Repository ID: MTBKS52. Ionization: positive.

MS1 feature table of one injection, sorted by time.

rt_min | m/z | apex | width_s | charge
13.06 | 694.422 | 1.8e1 | 8 | -
13.06 | 926.366 | 1.7e1 | 6 | -
13.06 | 589.341 | 1.5e1 | 5 | -
13.07 | 890.471 | 6.8e1 | 9 | -
13.08 | 466.190 | 4.7e1 | 6 | 1
13.08 | 622.317 | 1.9e1 | 7 | -
13.08 | 929.374 | 1.4e1 | 5 | -
13.09 | 532.376 | 6.4e1 | 6 | 1
13.09 | 335.250 | 4.7e1 | 6 | -
13.10 | 141.963 | 4.0e1 | 14 | -
13.10 | 353.251 | 2.8e1 | 5 | -
13.10 | 464.197 | 2.1e1 | 3 | -
13.11 | 117.963 | 1.5e1 | 5 | -
13.12 | 223.985 | 2.3e1 | 3 | -
13.12 | 143.965 | 3.3e1 | 5 | -
13.14 | 112.521 | 2.6e1 | 7 | -
13.14 | 340.344 | 2.1e1 | 6 | -
13.16 | 184.986 | 4.6e1 | 13 | -
13.17 | 186.979 | 3.1e1 | 9 | -
13.17 | 113.970 | 2.3e1 | 7 | -
13.17 | 492.143 | 1.6e1 | 3 | -
13.17 | 779.401 | 1.6e1 | 2 | -
13.19 | 182.962 | 3.0e1 | 6 | -
13.20 | 507.303 | 1.4e1 | 4 | -
13.21 | 491.142 | 4.1e1 | 2 | -
13.22 | 263.227 | 3.6e1 | 7 | -
13.22 | 158.965 | 2.9e1 | 20 | -
13.22 | 335.245 | 2.9e1 | 15 | -
13.22 | 137.969 | 1.6e1 | 5 | -
13.23 | 435.229 | 5.9e1 | 21 | -
13.23 | 338.260 | 5.0e1 | 4 | -
13.23 | 545.349 | 4.9e1 | 5 | -
13.24 | 186.973 | 3.2e1 | 9 | -
13.24 | 128.956 | 1.4e1 | 10 | -
13.25 | 182.965 | 3.1e1 | 4 | -
13.25 | 101.075 | 1.9e1 | 9 | -
13.25 | 749.399 | 1.4e1 | 6 | -
13.27 | 100.015 | 1.6e1 | 6 | -
13.28 | 143.964 | 4.5e1 | 5 | -
13.28 | 113.018 | 2.0e1 | 4 | -
13.29 | 463.283 | 1.7e1 | 4 | -
13.30 | 546.362 | 2.6e1 | 7 | -
13.30 | 113.968 | 2.0e1 | 9 | -
13.30 | 284.900 | 1.4e1 | 6 | -
13.31 | 223.987 | 2.4e1 | 11 | -
13.33 | 142.998 | 1.8e1 | 5 | -
13.34 | 779.395 | 5.2e1 | 4 | -
13.34 | 709.391 | 1.6e1 | 5 | -
13.34 | 577.375 | 1.4e1 | 5 | -
13.34 | 691.402 | 1.4e1 | 6 | -
13.36 | 182.965 | 3.2e1 | 4 | -
13.36 | 775.444 | 2.0e1 | 6 | -
13.36 | 100.016 | 1.4e1 | 5 | -
13.37 | 312.255 | 5.3e1 | 5 | -
13.37 | 141.982 | 4.9e1 | 7 | -
13.37 | 448.232 | 2.1e1 | 6 | -
13.37 | 145.954 | 1.9e1 | 3 | -
13.39 | 779.407 | 4.6e1 | 4 | -
13.39 | 774.464 | 1.9e1 | 5 | -
13.39 | 156.993 | 1.4e1 | 5 | -
13.40 | 302.969 | 3.1e1 | 5 | -
13.40 | 186.978 | 2.7e1 | 3 | -
13.41 | 457.208 | 3.3e1 | 3 | -
13.41 | 354.253 | 2.5e1 | 4 | -
13.41 | 537.168 | 1.8e1 | 4 | -
13.41 | 524.326 | 1.6e1 | 4 | -
13.43 | 139.992 | 6.9e1 | 27 | -
13.44 | 492.257 | 3.3e1 | 7 | -
13.44 | 270.085 | 2.8e1 | 3 | -
13.44 | 474.237 | 2.2e1 | 4 | -
13.44 | 917.444 | 1.6e1 | 5 | -
13.45 | 448.235 | 2.9e1 | 6 | -
13.45 | 101.078 | 2.1e1 | 9 | -
13.45 | 145.956 | 2.0e1 | 10 | -
13.45 | 524.338 | 1.9e1 | 5 | -
13.46 | 110.024 | 2.6e1 | 23 | -
13.47 | 100.017 | 1.5e1 | 11 | -
13.48 | 888.450 | 1.3e1 | 5 | -
13.49 | 243.879 | 2.3e1 | 5 | -
13.50 | 639.076 | 1.6e1 | 7 | -
13.50 | 336.314 | 4.9e1 | 15 | -
13.50 | 565.168 | 2.1e1 | 13 | -
13.51 | 541.155 | 2.9e1 | 6 | -
13.52 | 111.524 | 4.8e1 | 60 | -
13.52 | 466.228 | 3.0e1 | 5 | -
13.53 | 112.522 | 3.2e1 | 17 | -
13.53 | 113.018 | 3.0e1 | 25 | -
13.53 | 537.158 | 2.2e1 | 6 | -
13.53 | 691.388 | 1.8e1 | 13 | -
13.54 | 312.250 | 6.8e1 | 24 | -
13.54 | 483.246 | 4.5e1 | 17 | -
13.55 | 893.411 | 3.3e1 | 9 | 1
13.55 | 464.181 | 2.4e1 | 3 | -
13.55 | 223.984 | 2.2e1 | 6 | -
13.55 | 165.990 | 2.0e1 | 3 | -
13.55 | 113.969 | 2.0e1 | 15 | -
13.55 | 138.981 | 1.4e1 | 2 | -
13.56 | 510.265 | 2.6e1 | 4 | -
13.56 | 529.358 | 4.1e1 | 10 | -
13.56 | 599.372 | 2.7e1 | 4 | -
13.56 | 894.434 | 1.6e1 | 7 | -
13.58 | 506.233 | 2.7e1 | 5 | -
13.58 | 536.154 | 1.7e1 | 5 | -
13.58 | 284.912 | 1.6e1 | 7 | -
13.60 | 338.265 | 3.9e1 | 8 | 1
13.61 | 448.240 | 2.4e1 | 2 | -
13.62 | 531.236 | 4.8e1 | 13 | -
13.62 | 600.377 | 2.3e1 | 3 | -
13.62 | 464.185 | 1.8e1 | 3 | -
13.63 | 633.364 | 2.8e1 | 8 | -
13.63 | 617.372 | 2.1e1 | 5 | -
13.64 | 457.204 | 4.6e1 | 10 | -
13.64 | 541.158 | 3.2e1 | 7 | -
13.65 | 457.210 | 6.0e1 | 18 | -
13.65 | 241.880 | 1.7e1 | 3 | -
13.66 | 447.227 | 7.2e1 | 12 | 1
13.67 | 270.086 | 3.2e1 | 6 | -
13.67 | 304.963 | 1.5e1 | 4 | -
13.67 | 142.994 | 1.3e1 | 5 | -
13.67 | 473.242 | 6.2e1 | 5 | -
13.67 | 435.225 | 3.5e1 | 5 | -
13.67 | 141.983 | 2.9e1 | 7 | -
13.67 | 154.975 | 2.6e1 | 2 | -
13.67 | 245.227 | 1.8e1 | 6 | -
13.67 | 673.377 | 1.8e1 | 13 | -
13.68 | 302.971 | 3.9e1 | 4 | -
13.68 | 483.253 | 3.1e1 | 5 | -
13.68 | 917.453 | 2.5e1 | 4 | -
13.69 | 418.232 | 5.3e1 | 8 | -
13.69 | 117.966 | 1.6e1 | 12 | -
13.70 | 113.974 | 1.8e1 | 6 | -
13.70 | 615.381 | 1.7e1 | 6 | -
13.70 | 492.261 | 1.5e1 | 3 | -
13.71 | 493.137 | 2.2e1 | 7 | -
13.72 | 115.970 | 3.3e1 | 50 | -
13.72 | 319.291 | 2.0e1 | 7 | -
13.72 | 111.524 | 5.1e1 | 9 | -
13.72 | 633.357 | 2.2e1 | 9 | -
13.73 | 312.247 | 4.4e1 | 4 | -
13.73 | 101.074 | 2.6e1 | 6 | -
13.73 | 165.986 | 1.9e1 | 7 | -
13.74 | 435.233 | 4.3e1 | 15 | -
13.74 | 617.367 | 1.7e1 | 4 | -
13.74 | 615.366 | 1.7e1 | 7 | -
13.74 | 269.963 | 1.6e1 | 5 | -
13.75 | 465.230 | 6.5e1 | 5 | -
13.75 | 491.139 | 4.7e1 | 4 | -
13.75 | 245.222 | 2.1e1 | 8 | -
13.77 | 457.204 | 5.7e1 | 5 | -
13.77 | 141.957 | 1.5e1 | 5 | -
13.77 | 142.996 | 1.4e1 | 7 | -
13.78 | 110.021 | 2.1e1 | 8 | -
13.78 | 263.227 | 6.0e1 | 7 | -
13.78 | 517.348 | 2.1e1 | 4 | -
13.78 | 747.368 | 1.6e1 | 11 | -
13.79 | 599.371 | 2.8e1 | 3 | -
13.79 | 539.168 | 1.9e1 | 4 | -
13.80 | 101.078 | 1.7e1 | 6 | -
13.83 | 112.521 | 3.7e1 | 26 | 1
13.83 | 186.978 | 3.5e1 | 8 | -
13.83 | 269.958 | 1.3e1 | 5 | -
13.83 | 223.986 | 2.4e1 | 10 | -
13.84 | 284.899 | 1.9e1 | 7 | -
13.84 | 100.017 | 1.7e1 | 22 | -
13.85 | 113.018 | 3.3e1 | 5 | -
13.87 | 140.998 | 4.9e1 | 15 | -
13.87 | 113.969 | 1.7e1 | 4 | -
13.87 | 154.974 | 1.7e1 | 6 | -
13.89 | 145.957 | 2.8e1 | 23 | -
13.89 | 112.524 | 3.0e1 | 7 | -
13.89 | 101.074 | 1.8e1 | 4 | -
13.90 | 182.961 | 3.2e1 | 4 | -
13.90 | 223.982 | 3.1e1 | 6 | -
13.90 | 338.257 | 1.7e1 | 5 | -
13.91 | 144.989 | 1.8e1 | 11 | -
13.94 | 223.987 | 2.0e1 | 4 | -
13.94 | 110.023 | 2.4e1 | 14 | -
13.95 | 457.216 | 3.3e1 | 5 | -
13.95 | 338.264 | 1.4e1 | 3 | -
13.96 | 457.202 | 3.9e1 | 4 | -
13.96 | 113.970 | 1.9e1 | 4 | -
13.97 | 633.368 | 5.0e1 | 9 | -
13.97 | 618.381 | 3.0e1 | 7 | -
13.98 | 599.374 | 7.3e1 | 6 | -
13.98 | 143.963 | 6.2e1 | 12 | -
13.98 | 115.970 | 3.0e1 | 14 | -
13.98 | 649.360 | 1.9e1 | 8 | -
13.98 | 117.963 | 1.7e1 | 10 | -
14.00 | 616.367 | 4.1e1 | 4 | -
14.00 | 599.367 | 6.9e1 | 5 | -
14.01 | 435.235 | 2.5e1 | 4 | -
14.01 | 383.239 | 2.0e1 | 4 | -
14.02 | 184.985 | 7.6e1 | 30 | -
14.02 | 418.226 | 2.5e1 | 4 | -
14.02 | 113.966 | 1.4e1 | 3 | -
14.03 | 616.373 | 3.3e1 | 5 | -
14.04 | 263.230 | 6.4e1 | 12 | -
14.04 | 243.877 | 4.4e1 | 7 | -
14.04 | 550.363 | 2.7e1 | 3 | -
14.04 | 101.512 | 1.4e1 | 12 | -
